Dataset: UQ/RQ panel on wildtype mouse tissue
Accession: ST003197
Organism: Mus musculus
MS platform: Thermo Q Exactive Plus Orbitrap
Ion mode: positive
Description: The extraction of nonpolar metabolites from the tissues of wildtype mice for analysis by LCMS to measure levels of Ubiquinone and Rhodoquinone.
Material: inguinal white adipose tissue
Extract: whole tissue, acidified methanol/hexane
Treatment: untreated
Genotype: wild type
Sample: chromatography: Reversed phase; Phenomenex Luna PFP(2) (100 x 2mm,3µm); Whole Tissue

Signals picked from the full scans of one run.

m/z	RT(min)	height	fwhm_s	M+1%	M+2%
760.6	0.48	4.5e4	2	45	-
663.5	0.48	4.2e4	1	-	-
790.6	0.66	4.4e4	18	-	-
773.5	0.87	1.1e5	1	-	-
751.5	0.88	1.5e5	1	58	27
796.6	0.88	6.1e4	2	55	16
768.5	0.89	5.4e5	1	50	14
773.5	0.89	2.0e5	1	53	13
752.5	0.89	1.2e5	1	35	9
708.5	0.91	6.9e4	2	44	13
664.5	0.93	7.9e4	1	-	-
664.5	0.94	9.3e4	2	41	12
620.4	0.96	9.3e4	2	41	10
614.5	1.21	5.2e4	3	37	-
663.5	3.88	4.1e4	10	-	-
760.6	3.95	4.7e4	6	48	-
790.6	3.97	6.8e4	63	53	-
663.5	3.98	5.6e4	4	-	-
760.6	3.99	5.6e4	7	43	24
744.6	4.00	6.5e4	11	-	-
603.5	4.03	4.4e4	8	-	-
766.5	4.04	4.1e4	15	-	-
628.2	4.08	3.7e5	2	61	-
630.2	4.08	1.6e5	2	11	19
631.2	4.08	7.1e4	2	43	12
648.5	4.08	4.6e4	5	42	-
716.5	4.09	4.0e4	2	-	-
812.5	4.10	1.5e5	9	50	17
634.5	4.10	7.1e4	20	-	-
628.5	4.10	6.1e4	7	29	-
601.5	4.10	5.9e4	4	52	-
663.5	4.11	1.7e5	6	-	-
612.6	4.11	4.2e4	16	35	-
680.5	4.12	4.7e4	7	-	-
610.6	4.13	4.9e4	18	46	-
604.0	4.13	4.4e4	3	-	-
688.5	4.15	4.9e4	22	-	-
730.6	4.15	4.3e4	18	56	-
614.5	4.15	4.2e4	21	-	-
658.5	4.15	4.2e4	11	48	-
628.5	4.16	8.0e4	9	-	-
708.5	4.16	7.9e4	14	-	-
672.5	4.16	6.9e4	16	-	-
644.5	4.16	5.0e4	12	-	-
716.6	4.16	4.8e4	18	54	-
700.6	4.16	4.5e4	4	-	-
722.5	4.17	7.1e4	16	-	-
686.5	4.17	5.2e4	10	-	-
635.5	4.17	4.8e4	15	-	-
678.0	4.17	4.6e4	12	-	-
620.4	4.18	9.1e4	15	47	-
642.5	4.18	6.6e4	14	-	-
632.5	4.19	1.1e5	3	51	-
641.4	4.19	9.4e4	17	-	-
685.4	4.19	6.7e4	4	32	-
729.4	4.19	4.7e4	28	-	-
934.6	4.20	1.0e5	6	63	19
793.6	4.20	5.2e4	13	-	-
700.5	4.20	4.8e4	3	-	-
751.6	4.20	4.3e4	14	-	-
780.6	4.20	4.3e4	17	55	-
856.5	4.21	7.5e4	9	58	-
677.5	4.21	6.6e4	11	-	-
619.5	4.21	5.3e4	10	-	-
612.5	4.21	4.9e4	10	42	-
606.5	4.21	4.3e4	11	40	-
600.5	4.21	4.1e4	5	-	-
702.2	4.23	5.3e5	2	66	-
704.2	4.23	2.9e5	2	43	25
648.5	4.23	7.9e4	10	42	16
615.4	4.23	7.7e4	2	38	24
736.5	4.23	5.5e4	13	-	-
607.4	4.23	5.5e4	2	29	-
693.5	4.23	5.1e4	3	50	-
660.5	4.23	4.7e4	7	-	-
736.0	4.23	4.7e4	12	33	-
662.0	4.24	1.2e5	8	23	-
603.5	4.24	1.0e5	12	39	-
633.0	4.24	8.9e4	7	22	-
691.5	4.24	8.5e4	10	-	-
604.0	4.24	6.8e4	11	19	-
735.5	4.24	6.7e4	10	-	-
764.6	4.24	6.4e4	12	55	-
674.5	4.24	5.6e4	3	-	-
707.0	4.24	5.2e4	10	25	-
765.1	4.24	4.5e4	11	41	-
632.5	4.25	1.3e5	9	43	-
661.5	4.27	1.7e5	10	39	-
691.0	4.27	1.3e5	10	24	-
719.5	4.28	1.8e5	9	45	-
690.5	4.28	1.7e5	10	-	-
962.6	4.30	1.3e5	5	68	25
656.5	4.30	6.0e4	10	-	-
644.5	4.30	5.0e4	10	42	-
657.5	4.30	5.0e4	13	-	-
652.6	4.30	4.2e4	5	38	-
631.5	4.31	4.7e4	13	-	-
638.6	4.31	4.5e4	11	35	-
612.6	4.33	4.5e4	7	-	-
748.6	4.34	1.6e5	9	48	-
777.6	4.35	1.5e5	7	53	-
720.0	4.35	1.3e5	9	23	12
749.1	4.35	1.3e5	8	24	10
806.6	4.35	1.1e5	7	49	-
807.1	4.35	8.7e4	7	-	-
641.4	4.35	8.3e4	3	-	-
696.5	4.35	7.3e4	2	46	-
724.5	4.35	6.0e4	3	55	-
776.2	4.36	3.1e5	2	72	-
778.2	4.36	1.9e5	2	49	20
679.5	4.36	1.7e5	3	65	-
835.6	4.36	7.2e4	7	61	-
836.1	4.38	7.0e4	6	28	-
603.5	4.39	8.0e4	12	44	15
864.6	4.39	5.4e4	8	-	-
865.2	4.39	4.4e4	6	35	-
615.5	4.43	5.2e4	4	-	-
850.3	4.49	2.4e5	2	77	-
852.3	4.49	1.8e5	3	52	25
757.6	4.49	4.4e4	2	74	-
888.6	4.50	6.8e4	4	-	-
613.5	4.50	4.6e4	4	-	-
712.5	4.51	1.7e5	2	60	16
744.6	4.51	7.5e4	4	65	-
740.5	4.51	7.3e4	2	53	-
695.4	4.51	6.0e4	2	-	-
717.4	4.51	6.0e4	2	38	-
612.6	4.51	5.2e4	12	38	-
702.4	4.51	4.7e4	23	-	-
768.5	4.51	4.6e4	3	-	-
634.5	4.52	2.0e5	2	52	17
617.5	4.52	1.9e5	3	41	13
639.5	4.52	1.6e5	2	11	-
658.5	4.52	1.2e5	3	51	-
603.5	4.52	1.0e5	7	49	-
655.5	4.52	9.4e4	3	46	-
607.4	4.52	7.0e4	6	-	-
640.5	4.52	6.6e4	2	-	-
835.6	4.52	6.2e4	4	-	-
684.6	4.52	5.2e4	3	-	-
641.5	4.52	5.2e4	3	-	-
613.5	4.52	5.1e4	4	-	-
841.7	4.52	4.8e4	20	-	-
685.6	4.52	4.6e4	5	-	-
936.8	4.53	3.5e5	2	72	28
962.8	4.53	3.5e5	2	64	-
941.7	4.53	1.6e5	4	66	-
967.7	4.53	1.5e5	2	60	-
607.4	4.53	1.2e5	2	42	-
686.6	4.53	1.2e5	4	58	-
830.6	4.53	1.1e5	4	56	-
691.5	4.53	9.6e4	4	-	-
652.4	4.53	5.7e4	2	13	28
608.4	4.53	5.5e4	3	-	-
624.4	4.53	5.0e4	3	50	-
725.5	4.53	5.0e4	6	-	-
601.5	4.53	5.0e4	7	53	-
660.6	4.53	5.0e4	3	59	-
694.6	4.53	4.9e4	7	71	-
794.7	4.53	4.5e4	10	46	-
757.6	4.53	4.4e4	4	-	-
983.7	4.53	4.4e4	3	66	-
700.6	4.54	1.4e5	4	56	-
610.6	4.54	1.4e5	2	37	-
720.6	4.54	1.0e5	3	37	-
718.6	4.54	9.9e4	2	-	-
758.6	4.54	9.3e4	3	64	-
705.5	4.54	9.1e4	4	43	23
772.6	4.54	7.7e4	4	-	-
692.5	4.54	7.4e4	3	33	-
714.6	4.54	7.1e4	3	-	-
624.6	4.54	7.0e4	4	36	-
742.6	4.54	6.5e4	3	44	-
715.6	4.54	5.8e4	4	-	-
746.6	4.54	5.1e4	4	-	-
871.7	4.54	4.7e4	23	-	-
808.7	4.54	4.6e4	5	40	-
724.6	4.54	4.4e4	5	51	-
787.6	4.54	4.4e4	12	-	-
728.6	4.54	4.3e4	9	-	-
674.5	4.55	9.0e4	3	52	22
631.5	4.55	7.7e4	3	41	-
750.7	4.55	4.8e4	9	45	-
698.6	4.55	4.1e4	5	-	-
612.6	4.58	5.9e4	7	-	-
647.5	4.59	1.9e5	3	12	17
648.5	4.59	8.9e4	5	13	-
961.8	4.60	9.0e4	4	-	-
610.6	4.60	5.9e4	4	36	-
786.6	4.60	5.3e4	9	-	-
662.6	4.60	4.6e4	6	-	-
615.5	4.61	9.9e4	4	48	8
726.6	4.61	5.5e4	4	-	-
696.6	4.61	4.6e4	9	-	-
680.5	4.62	1.3e5	3	-	-
603.5	4.62	1.2e5	3	-	-
636.6	4.62	1.2e5	2	53	-
944.7	4.62	8.9e4	3	-	-
719.5	4.62	8.1e4	4	35	-
635.5	4.62	8.1e4	3	-	-
622.0	4.62	5.9e4	4	39	-
931.2	4.62	5.6e4	3	83	-
930.7	4.62	5.1e4	4	-	-
622.5	4.62	4.7e4	4	-	-
601.5	4.63	2.4e5	3	46	-
641.5	4.63	1.6e5	3	57	17
619.5	4.63	1.4e5	3	44	-
635.0	4.63	1.1e5	3	36	-
657.5	4.63	7.9e4	4	-	-
648.0	4.63	6.3e4	3	37	-
944.2	4.63	5.8e4	2	78	-
736.5	4.64	2.7e5	2	-	-
778.7	4.64	4.9e4	4	57	-
663.5	4.65	3.4e6	2	18	-
664.5	4.65	1.6e6	2	-	-
709.5	4.65	9.6e5	2	-	-
702.6	4.65	1.1e5	3	54	-
707.5	4.65	5.2e4	6	-	-
671.5	4.65	4.7e4	19	30	-
839.7	4.65	4.1e4	13	81	-
681.5	4.67	1.3e6	2	-	-
924.3	4.67	1.3e5	3	87	-
926.3	4.67	1.1e5	3	61	-
723.5	4.67	9.7e4	6	-	-
679.5	4.67	7.9e4	4	54	-
872.7	4.67	6.6e4	6	-	-
618.6	4.67	6.0e4	6	-	-
623.4	4.68	7.9e5	3	43	15
724.5	4.68	2.7e5	3	45	-
696.5	4.68	1.8e5	3	69	21
766.5	4.68	5.8e4	5	43	-
980.8	4.68	4.3e4	5	-	-
607.4	4.69	6.0e5	2	42	10
731.5	4.69	2.5e5	5	45	-
906.7	4.69	8.7e4	17	-	-
774.6	4.69	6.6e4	4	-	-
706.5	4.69	5.8e4	5	-	-
773.6	4.69	5.5e4	4	-	-
676.6	4.69	4.2e4	4	48	-
664.5	4.70	1.0e7	4	20	4
680.5	4.70	7.6e6	4	-	-
708.5	4.70	5.1e6	5	50	13
685.4	4.70	2.4e6	4	46	11
736.5	4.70	2.1e6	5	51	13
701.4	4.70	1.2e6	4	43	18
682.5	4.70	9.0e5	4	16	3
750.5	4.70	7.3e5	5	52	27
762.6	4.70	3.5e5	5	53	30
726.5	4.70	3.1e5	5	52	-
792.6	4.70	2.4e5	4	75	22
807.4	4.70	2.0e5	4	8	25
836.6	4.70	1.9e5	4	64	23
732.9	4.70	1.9e5	2	61	25
733.4	4.70	1.7e5	2	27	12
797.4	4.70	1.4e5	4	75	-
663.7	4.70	1.4e5	3	47	-
975.8	4.70	1.3e5	4	74	-
722.5	4.70	1.2e5	5	-	-
808.4	4.70	1.2e5	3	40	29
806.4	4.70	1.1e5	3	-	-
796.4	4.70	7.2e4	4	-	-
766.4	4.70	6.5e4	4	38	-
775.6	4.70	6.0e4	6	75	-
767.4	4.70	4.5e4	2	-	-
680.2	4.70	4.1e4	3	-	-
691.9	4.70	4.1e4	2	-	-
663.5	4.71	1.8e7	2	0	13
664.5	4.71	8.8e6	3	23	5
607.4	4.71	5.1e5	3	50	11
833.6	4.71	7.8e4	5	55	-
788.6	4.71	5.7e4	6	57	-
814.7	4.71	4.6e4	14	-	-
819.6	4.71	4.0e4	10	70	-
847.7	4.73	5.2e4	7	-	-
603.5	4.74	1.3e5	2	-	-
958.7	4.74	5.2e4	6	-	-
874.7	4.74	5.1e4	9	-	-
612.6	4.75	7.6e4	4	41	-
632.6	4.75	6.8e4	6	43	-
614.6	4.75	5.4e4	6	-	-
657.5	4.75	5.1e4	3	-	-
903.7	4.75	5.0e4	10	-	-
624.0	4.75	4.2e4	4	-	-
749.5	4.76	7.8e4	4	24	14
880.7	4.76	6.2e4	12	-	-
690.6	4.76	6.2e4	5	-	-
610.6	4.76	5.9e4	2	-	-
754.6	4.76	5.8e4	3	76	-
761.6	4.76	4.9e4	6	-	-
873.7	4.76	4.8e4	15	-	-
637.0	4.76	4.7e4	4	46	-
929.7	4.76	4.6e4	11	-	-
728.6	4.77	1.7e5	3	67	-
702.4	4.77	1.2e5	9	36	-
604.5	4.77	8.3e4	4	37	-
733.5	4.77	7.8e4	4	44	-
643.5	4.77	5.2e4	5	-	-
637.5	4.77	4.4e4	5	-	-
617.5	4.77	4.3e4	3	-	-
756.6	4.77	4.3e4	7	63	-
644.5	4.77	4.1e4	9	-	-
704.6	4.78	6.1e5	3	50	14
725.5	4.78	2.8e5	3	-	-
628.6	4.78	2.8e5	2	46	-
646.6	4.78	2.6e5	6	56	15
881.7	4.78	2.5e5	6	72	-
678.6	4.78	2.2e5	4	48	-
699.5	4.78	1.3e5	4	43	-
657.5	4.78	1.0e5	4	36	-
861.6	4.78	9.9e4	9	54	-
829.7	4.78	8.9e4	4	84	-
652.6	4.78	8.6e4	4	45	15
835.6	4.78	7.0e4	6	-	-
960.8	4.78	6.9e4	7	-	-
615.6	4.78	6.8e4	9	-	-
811.6	4.78	6.5e4	9	-	-
687.6	4.78	6.2e4	3	65	-
965.7	4.78	6.2e4	6	73	-
684.5	4.78	5.9e4	3	-	-
658.5	4.78	5.4e4	6	-	-
659.5	4.78	4.8e4	4	47	-
809.6	4.78	4.6e4	8	-	-
821.7	4.78	4.4e4	6	-	-
748.7	4.78	4.4e4	6	49	-
783.6	4.78	4.4e4	8	57	-
855.7	4.79	2.8e5	3	72	-
850.7	4.79	1.4e5	7	31	20
876.7	4.79	1.0e5	10	-	-
825.6	4.79	5.0e4	9	-	-
930.8	4.81	9.4e4	4	-	-
673.5	4.81	9.2e4	5	44	-
806.7	4.81	5.8e4	18	41	-
875.7	4.82	9.8e4	9	-	-
612.6	4.82	5.2e4	4	-	-
620.6	4.83	7.0e4	3	45	-
764.6	4.83	4.5e4	2	-	-
663.5	4.84	5.2e5	4	2	-
849.7	4.84	1.4e5	7	-	-
795.6	4.84	6.9e4	4	61	-
686.5	4.84	5.3e4	4	-	-
611.6	4.84	4.4e4	6	-	-
680.5	4.85	2.0e5	3	-	-
858.7	4.85	1.6e5	25	-	-
863.7	4.85	1.5e5	17	56	-
823.7	4.85	9.3e4	8	72	-
879.6	4.85	8.7e4	15	-	-
790.7	4.85	8.1e4	4	51	27
769.6	4.85	5.7e4	6	63	-
764.6	4.85	5.6e4	2	74	-
785.6	4.85	4.2e4	10	-	-
664.5	4.86	3.0e5	9	-	-
890.7	4.86	1.2e5	8	-	-
932.7	4.86	6.0e4	20	-	-
833.7	4.86	4.4e4	6	-	-
834.7	4.87	5.6e4	7	-	-
602.6	4.89	6.2e4	8	-	-
998.3	4.90	7.9e4	3	67	-
601.5	4.90	4.2e4	6	-	-
610.6	4.91	1.9e5	3	46	-
753.5	4.91	8.2e4	4	44	-
711.5	4.91	7.7e4	2	-	-
732.6	4.91	7.4e4	3	58	-
660.6	4.91	7.1e4	5	53	17
612.6	4.91	6.0e4	4	41	-
607.5	4.91	5.3e4	6	37	-
610.6	4.93	1.9e5	4	45	-
611.2	4.93	1.4e5	2	-	-
616.6	4.93	5.4e4	4	-	-
706.6	4.94	3.9e5	3	42	16
727.5	4.94	2.3e5	4	46	21
711.6	4.94	1.9e5	2	56	13
680.6	4.95	3.1e5	4	45	12
933.7	4.95	2.7e5	12	67	-
701.5	4.95	2.4e5	4	37	22
839.7	4.95	2.3e5	10	59	-
685.5	4.95	1.9e5	4	51	15
837.7	4.95	1.2e5	8	61	-
647.5	4.95	1.0e5	4	42	-
616.6	4.95	1.0e5	6	44	9
634.6	4.95	7.7e4	4	45	24
799.7	4.95	6.4e4	9	58	-
675.5	4.95	4.4e4	6	49	-
689.6	4.95	4.3e4	4	48	-
605.5	4.95	4.0e4	6	-	-
891.7	4.96	6.6e5	8	63	-
917.7	4.96	5.8e5	6	64	-
865.7	4.96	5.1e5	9	56	-
877.7	4.96	3.3e5	5	71	-
907.7	4.96	3.2e5	13	64	-
834.7	4.96	1.9e5	7	50	-
813.7	4.96	1.0e5	6	54	-
832.7	4.96	9.9e4	18	52	-
750.4	4.96	5.0e4	3	-	-
831.7	4.96	4.8e4	9	-	-
886.7	4.97	5.8e5	8	55	-
937.7	4.97	5.3e5	4	69	-
860.7	4.97	3.9e5	9	55	-
851.7	4.97	3.7e5	7	66	-
953.7	4.97	1.1e5	4	59	-
859.7	4.97	1.0e5	23	-	-
